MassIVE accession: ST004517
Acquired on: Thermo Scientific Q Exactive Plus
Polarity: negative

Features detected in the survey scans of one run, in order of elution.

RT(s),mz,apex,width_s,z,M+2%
729,218.8174,9.1e4,6,-,-
730,329.2337,5.8e5,2,1,-
730,267.1605,2.3e5,3,1,-
730,228.1607,1.3e5,3,-,-
730,284.1870,1.2e5,3,-,-
730,583.2927,1.0e5,3,-,-
731,399.3231,3.2e5,2,-,-
731,422.3128,3.0e5,2,-,-
731,469.2268,2.0e5,3,1,-
731,605.2036,1.0e5,2,-,-
731,533.3105,8.7e4,3,-,-
731,537.2161,5.5e5,2,1,19
731,459.2732,4.9e5,2,1,-
731,160.8420,2.9e5,9,-,-
731,227.1292,1.4e5,2,-,-
731,521.2943,8.7e4,2,-,-
732,497.2944,9.2e5,8,1,-
732,328.1623,4.7e5,4,-,-
732,511.3278,4.0e5,3,1,-
732,528.3182,2.3e5,2,-,-
732,657.3316,2.2e5,4,-,-
732,359.2804,1.2e5,6,-,-
733,442.0720,8.8e5,3,-,-
733,353.0830,8.7e5,4,-,-
733,311.1866,8.3e5,2,-,-
733,859.6796,6.6e5,3,-,-
733,464.0925,5.3e5,4,-,-
733,553.3202,4.0e5,4,1,-
733,335.1866,3.9e5,4,-,-
733,301.6275,2.6e5,15,2,-
733,923.6439,2.5e5,3,-,-
733,84.0076,2.4e5,10,-,-
733,915.5455,2.4e5,6,-,-
733,468.2597,2.3e5,3,-,-
733,873.6579,2.0e5,5,-,-
733,313.0720,2.0e5,4,-,-
733,132.8679,2.0e5,16,-,-
733,874.6639,1.9e5,3,-,-
733,407.0133,1.6e5,5,-,-
733,105.9604,1.6e5,36,-,-
